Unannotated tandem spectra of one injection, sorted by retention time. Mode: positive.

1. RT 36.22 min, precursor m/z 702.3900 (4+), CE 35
(357.2121, 0.04)
(659.1500, 0.04)
(687.9347, 0.04)
(811.6750, 0.06)
(817.7227, 0.45)
(881.7888, 0.09)
(887.6611, 1.00)
(912.0937, 0.10)
(982.7258, 0.04)
(1039.6479, 0.04)
(1963.6066, 0.11)
(1975.0906, 0.25)
(1979.6023, 0.24)
(1990.8138, 0.09)
(1994.1976, 0.07)
(1996.2448, 0.13)
(1998.1307, 0.07)
(1998.7914, 0.30)

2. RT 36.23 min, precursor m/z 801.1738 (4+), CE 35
(774.4706, 0.09)
(779.0610, 0.45)
(779.7839, 0.10)
(787.0212, 0.11)
(787.8730, 0.12)
(919.7629, 0.17)
(925.8399, 0.33)
(995.7656, 0.20)
(1900.9247, 0.08)
(1957.4729, 0.11)
(1963.8771, 0.13)
(1966.6163, 0.25)
(1970.9358, 0.09)
(1973.8259, 0.14)
(1977.8679, 0.11)
(1982.0461, 0.19)
(1984.7737, 0.51)
(1994.6702, 1.00)

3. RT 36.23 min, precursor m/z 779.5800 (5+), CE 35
(735.7841, 0.15)
(738.5063, 0.16)
(758.2601, 0.18)
(761.6288, 0.45)
(919.1369, 0.52)
(923.7077, 1.00)
(947.3020, 0.28)
(1863.7091, 0.18)
(1924.5502, 0.22)
(1925.4681, 0.54)
(1940.9535, 0.55)
(1955.7477, 0.19)
(1957.0520, 0.35)
(1969.6949, 0.48)
(1973.4943, 0.66)
(1985.2947, 0.18)
(1987.8942, 0.98)
(1990.2410, 0.15)

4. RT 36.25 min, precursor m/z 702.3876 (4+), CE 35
(493.0241, 0.04)
(655.7001, 0.03)
(781.9844, 0.04)
(811.6552, 0.03)
(817.7390, 0.42)
(843.4908, 0.03)
(869.6111, 0.03)
(881.8909, 0.05)
(884.8233, 0.08)
(887.8062, 1.00)
(888.8276, 0.03)
(912.2669, 0.09)
(982.8596, 0.10)
(1885.0295, 0.11)
(1922.0377, 0.04)
(1934.2811, 0.08)
(1941.1604, 0.07)
(1971.3905, 0.05)

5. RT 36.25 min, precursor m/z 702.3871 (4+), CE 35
(492.9135, 0.04)
(655.7783, 0.04)
(782.2608, 0.06)
(817.8463, 0.43)
(869.9099, 0.04)
(881.8895, 0.04)
(884.7646, 0.06)
(887.9188, 1.00)
(912.3057, 0.09)
(982.7488, 0.07)
(1875.0382, 0.04)
(1938.5427, 0.05)
(1948.1998, 0.18)
(1965.5258, 0.05)
(1975.3268, 0.05)
(1987.6923, 0.05)
(1991.4822, 0.04)
(1995.6444, 0.06)

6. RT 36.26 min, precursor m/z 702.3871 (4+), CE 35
(492.8221, 0.05)
(782.0026, 0.04)
(811.4153, 0.03)
(817.6006, 0.43)
(843.5756, 0.03)
(869.7385, 0.03)
(884.7098, 0.08)
(887.6793, 1.00)
(912.1665, 0.07)
(982.5972, 0.06)
(983.2274, 0.05)
(1039.7043, 0.03)
(1922.4944, 0.06)
(1932.6517, 0.04)
(1949.3468, 0.03)
(1975.8767, 0.22)
(1985.0779, 0.11)
(1990.8644, 0.03)

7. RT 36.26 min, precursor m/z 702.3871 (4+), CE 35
(492.9570, 0.04)
(520.5883, 0.02)
(655.7309, 0.02)
(811.5688, 0.02)
(817.9042, 0.40)
(843.5586, 0.03)
(884.5119, 0.03)
(885.2719, 0.03)
(887.9529, 1.00)
(912.0683, 0.04)
(912.8482, 0.04)
(982.8381, 0.05)
(1039.6923, 0.03)
(1995.6898, 0.06)
(1998.9919, 0.04)
(1999.8141, 0.06)

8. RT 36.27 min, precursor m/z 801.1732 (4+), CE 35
(747.1180, 0.25)
(774.7822, 0.41)
(779.1737, 0.89)
(780.3503, 0.38)
(783.4641, 0.24)
(787.8448, 0.59)
(919.9488, 0.33)
(925.9230, 0.83)
(989.8401, 0.20)
(995.8018, 1.00)
(1018.3602, 0.33)
(1099.3992, 0.24)
(1954.8112, 0.22)
(1955.8412, 0.18)
(1967.7560, 0.29)
(1975.6910, 0.44)
(1987.1062, 0.18)
(1994.2706, 0.29)

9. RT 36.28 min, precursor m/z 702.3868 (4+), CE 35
(357.2714, 0.03)
(492.9377, 0.05)
(655.6416, 0.03)
(782.0729, 0.03)
(811.7850, 0.07)
(817.8491, 0.43)
(820.7233, 0.03)
(869.9286, 0.06)
(881.6975, 0.04)
(884.8523, 0.04)
(887.8672, 1.00)
(888.9321, 0.04)
(912.1956, 0.08)
(982.7722, 0.05)
(1039.5535, 0.03)
(1943.1986, 0.05)
(1960.4132, 0.03)
(1981.5968, 0.04)

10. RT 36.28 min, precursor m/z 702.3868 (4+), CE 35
(492.9733, 0.05)
(655.5636, 0.07)
(683.7812, 0.05)
(811.4308, 0.05)
(817.6420, 0.44)
(843.4613, 0.05)
(884.6919, 0.07)
(887.6484, 1.00)
(912.0705, 0.07)
(982.7693, 0.06)
(1039.5979, 0.04)
(1891.2242, 0.04)
(1941.9987, 0.08)
(1945.7869, 0.09)
(1951.9427, 0.11)
(1969.6624, 0.22)
(1995.8500, 0.15)
(1996.5203, 0.04)

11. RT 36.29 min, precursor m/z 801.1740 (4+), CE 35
(774.7020, 0.29)
(779.0143, 0.31)
(788.0087, 0.33)
(919.5993, 0.19)
(925.7988, 0.36)
(989.7844, 0.18)
(995.7232, 0.57)
(1018.1332, 0.19)
(1883.1344, 0.32)
(1897.4403, 0.24)
(1925.6277, 0.24)
(1946.9735, 0.18)
(1950.6788, 1.00)
(1976.2728, 0.22)
(1982.6589, 0.72)
(1987.0997, 0.46)
(1992.0359, 0.50)
(1998.9915, 0.38)

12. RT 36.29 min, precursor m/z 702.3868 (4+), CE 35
(492.9493, 0.05)
(782.0764, 0.04)
(817.7246, 0.29)
(818.3411, 0.15)
(882.0479, 0.04)
(884.7686, 0.05)
(888.0273, 1.00)
(912.2986, 0.06)
(983.0485, 0.05)
(1927.4094, 0.04)
(1958.9890, 0.05)
(1967.6526, 0.06)
(1972.3068, 0.05)
(1974.4666, 0.10)
(1985.3910, 0.07)
(1987.3381, 0.21)
(1993.5345, 0.06)
(1996.0676, 0.06)

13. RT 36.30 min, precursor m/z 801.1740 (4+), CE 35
(774.5186, 0.72)
(779.1771, 1.00)
(780.4548, 0.83)
(783.6058, 0.30)
(788.0048, 0.74)
(919.7898, 0.60)
(925.7922, 0.71)
(973.8342, 0.18)
(989.8292, 0.54)
(995.8624, 0.71)
(1018.3178, 0.51)
(1099.3713, 0.21)
(1842.4988, 0.24)
(1912.3523, 0.27)
(1930.9088, 0.39)
(1940.0861, 0.27)
(1962.2756, 0.19)
(1981.9906, 0.42)

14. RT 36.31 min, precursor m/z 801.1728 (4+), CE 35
(758.3692, 0.12)
(774.6423, 0.20)
(779.0582, 0.27)
(780.2023, 0.24)
(783.4127, 0.18)
(787.8777, 0.26)
(919.8208, 0.16)
(925.8813, 0.18)
(989.7728, 0.12)
(995.7190, 0.22)
(1965.5197, 0.11)
(1975.0911, 1.00)
(1977.3915, 0.11)
(1990.7419, 0.12)
(1993.3820, 0.20)
(1995.7162, 0.33)
(1996.4022, 0.08)
(1998.3334, 0.28)

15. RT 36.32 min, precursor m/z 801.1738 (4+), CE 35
(747.0716, 0.24)
(758.1408, 0.24)
(760.9366, 0.23)
(770.0671, 0.21)
(774.6495, 0.62)
(779.1047, 0.62)
(780.3679, 0.79)
(787.8885, 0.71)
(919.8897, 0.51)
(925.8408, 1.00)
(973.8111, 0.22)
(983.9929, 0.20)
(989.7366, 0.51)
(995.8776, 0.92)
(1018.3926, 0.27)
(1959.3661, 0.61)
(1978.5852, 0.19)
(1985.8300, 0.85)

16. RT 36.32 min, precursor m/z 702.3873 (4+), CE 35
(357.1939, 0.03)
(492.9338, 0.05)
(520.6501, 0.03)
(655.5173, 0.04)
(781.9406, 0.04)
(811.7067, 0.05)
(817.8276, 0.41)
(843.5568, 0.04)
(881.8147, 0.05)
(884.5087, 0.06)
(885.2313, 0.05)
(887.9564, 1.00)
(912.2424, 0.09)
(982.7867, 0.07)
(984.6614, 0.03)
(1918.4216, 0.03)
(1969.0819, 0.04)
(1972.5353, 0.03)

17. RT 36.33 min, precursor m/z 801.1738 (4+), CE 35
(770.4236, 0.23)
(774.6603, 0.27)
(779.2166, 0.39)
(780.4299, 0.39)
(787.9199, 0.54)
(919.8458, 0.24)
(925.6718, 0.24)
(990.2060, 0.19)
(996.0814, 0.29)
(1099.4534, 0.14)
(1934.9181, 0.14)
(1945.9244, 0.23)
(1951.4186, 0.14)
(1968.7625, 0.24)
(1980.0868, 0.13)
(1985.7517, 0.20)
(1992.8812, 1.00)
(1998.1843, 0.40)

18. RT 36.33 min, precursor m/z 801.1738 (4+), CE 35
(720.6036, 0.20)
(764.9057, 0.19)
(773.5092, 0.46)
(774.4737, 0.60)
(779.9770, 0.52)
(782.9150, 0.19)
(786.9393, 1.00)
(787.9106, 0.39)
(791.6359, 0.20)
(904.0734, 0.24)
(913.6091, 0.25)
(995.5903, 0.24)
(1824.0867, 0.27)
(1951.2736, 0.43)
(1979.1877, 0.32)
(1995.2010, 0.42)
(1996.0364, 0.48)
(1998.2610, 0.29)

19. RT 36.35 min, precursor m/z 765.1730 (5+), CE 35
(732.1446, 0.20)
(735.6666, 0.36)
(739.0878, 0.20)
(753.0024, 0.12)
(826.3256, 0.23)
(887.0008, 0.43)
(891.3724, 0.23)
(898.9966, 0.13)
(915.0613, 0.20)
(919.2039, 1.00)
(923.6474, 0.62)
(1890.4139, 0.12)
(1917.8458, 0.11)
(1979.2014, 0.29)
(1982.0262, 0.15)
(1986.8788, 0.19)
(1992.5931, 0.36)
(1993.4196, 0.71)

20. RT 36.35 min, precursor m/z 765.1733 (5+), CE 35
(709.5352, 0.08)
(732.2307, 0.09)
(735.6207, 0.27)
(739.2208, 0.14)
(745.9365, 0.08)
(754.6608, 0.07)
(826.4276, 0.20)
(831.0911, 0.09)
(854.9319, 0.22)
(859.4620, 0.09)
(887.0344, 0.29)
(891.4011, 0.21)
(915.0169, 0.15)
(919.2637, 1.00)
(923.7710, 0.61)
(1801.5417, 0.07)
(1980.5228, 0.45)
(1989.9222, 0.09)

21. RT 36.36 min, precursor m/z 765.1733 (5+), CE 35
(709.8980, 0.07)
(732.2825, 0.13)
(735.7224, 0.40)
(739.3845, 0.21)
(826.4466, 0.12)
(831.2435, 0.08)
(855.1214, 0.08)
(887.1945, 0.38)
(891.5381, 0.11)
(914.9807, 0.14)
(919.4768, 1.00)
(923.8818, 0.55)
(1979.5380, 0.07)
(1985.2605, 0.08)
(1988.1688, 0.08)
(1992.4071, 0.14)
(1997.3607, 0.18)
(1999.8182, 0.10)

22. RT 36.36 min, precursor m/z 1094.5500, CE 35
(775.4230, 0.26)
(902.0273, 0.16)
(922.4729, 0.16)
(961.0734, 0.28)
(1016.1715, 0.19)
(1022.7915, 0.23)
(1035.5658, 0.19)
(1050.7827, 0.98)
(1057.8185, 0.28)
(1066.7278, 1.00)
(1075.8945, 0.24)

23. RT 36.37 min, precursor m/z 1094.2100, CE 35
(775.4559, 0.81)
(1009.3147, 0.53)
(1044.9010, 0.77)
(1054.1097, 0.66)
(1057.1506, 0.79)
(1076.0457, 0.73)
(1080.2584, 1.00)

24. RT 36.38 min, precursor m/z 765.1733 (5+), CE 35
(732.1187, 0.19)
(735.6757, 0.28)
(739.2793, 0.30)
(751.4614, 0.07)
(826.4163, 0.19)
(830.9983, 0.09)
(854.9045, 0.10)
(871.4395, 0.07)
(886.9966, 0.32)
(891.5318, 0.23)
(915.1462, 0.14)
(919.3593, 1.00)
(923.8159, 0.81)
(1921.0089, 0.16)
(1924.1619, 0.71)
(1957.4489, 0.07)
(1970.1443, 0.09)
(1980.9059, 0.24)

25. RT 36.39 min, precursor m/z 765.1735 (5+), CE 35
(732.0103, 0.14)
(735.6133, 0.29)
(739.0856, 0.21)
(745.5344, 0.13)
(752.0859, 0.13)
(787.3641, 0.12)
(826.3455, 0.21)
(886.9171, 0.66)
(891.4153, 0.25)
(915.1186, 0.17)
(919.2253, 1.00)
(923.7537, 0.70)
(1878.9913, 0.22)
(1923.0809, 0.17)
(1976.2650, 0.12)
(1983.0139, 0.14)
(1984.0314, 0.40)
(1989.8661, 0.21)

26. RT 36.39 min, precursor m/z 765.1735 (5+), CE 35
(732.3264, 0.17)
(735.8012, 0.31)
(739.2604, 0.23)
(754.9363, 0.06)
(826.5614, 0.13)
(855.0060, 0.09)
(859.3821, 0.06)
(887.0815, 0.31)
(891.6877, 0.22)
(915.1174, 0.15)
(919.3710, 1.00)
(923.3737, 0.12)
(924.0424, 0.58)
(1945.0028, 0.29)
(1952.9133, 0.06)
(1955.1667, 0.06)
(1980.6653, 0.05)
(1985.3793, 0.14)

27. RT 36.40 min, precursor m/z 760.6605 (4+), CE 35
(503.5182, 0.12)
(706.5669, 0.20)
(733.9592, 0.17)
(738.6749, 1.00)
(739.6459, 0.19)
(740.5173, 0.15)
(742.7431, 0.22)
(865.7593, 0.32)
(871.8170, 0.86)
(935.9879, 0.36)
(941.7593, 0.81)
(973.8701, 0.23)
(1018.3576, 0.37)
(1813.5320, 0.12)
(1928.8893, 0.12)
(1959.4674, 0.12)
(1964.7151, 0.20)
(1980.5201, 0.28)

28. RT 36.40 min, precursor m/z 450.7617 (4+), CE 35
(279.1015, 0.04)
(405.9488, 0.05)
(433.2651, 0.03)
(439.4363, 0.15)
(440.3689, 0.04)
(499.1506, 0.06)
(508.0198, 0.07)
(528.0011, 0.08)
(533.6638, 0.82)
(540.4860, 0.05)
(557.4064, 0.03)
(571.5457, 0.04)
(577.4167, 1.00)
(578.4474, 0.06)
(667.5153, 0.05)
(726.5126, 0.03)
(735.6882, 0.27)
(736.5493, 0.09)

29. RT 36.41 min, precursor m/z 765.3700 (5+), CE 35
(732.2888, 0.11)
(735.5549, 0.28)
(739.3271, 0.16)
(751.3730, 0.09)
(826.4596, 0.12)
(886.9173, 0.31)
(891.4595, 0.08)
(914.9615, 0.13)
(919.3010, 0.70)
(923.7036, 0.39)
(1860.2712, 0.07)
(1962.1852, 0.08)
(1969.6423, 0.07)
(1985.9796, 0.11)
(1987.7419, 0.07)
(1988.5540, 0.08)
(1994.4587, 0.17)
(1997.9889, 1.00)

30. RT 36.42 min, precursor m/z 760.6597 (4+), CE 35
(706.4733, 0.17)
(733.8931, 0.29)
(738.5552, 1.00)
(742.7913, 0.21)
(747.6530, 0.26)
(865.7463, 0.23)
(871.7183, 0.89)
(935.5855, 0.24)
(941.7259, 0.96)
(1018.2517, 0.38)
(1922.2894, 0.40)
(1954.8527, 0.30)
(1968.5709, 0.61)
(1972.3698, 0.36)
(1990.7094, 0.18)
(1993.0951, 0.27)
(1995.6222, 0.17)
(1998.0997, 0.16)

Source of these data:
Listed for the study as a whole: food metagenome, blank sample
MS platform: LTQ-FT (Thermo Fisher Scientific)
Run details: organism: food metagenome; food: Bread
Data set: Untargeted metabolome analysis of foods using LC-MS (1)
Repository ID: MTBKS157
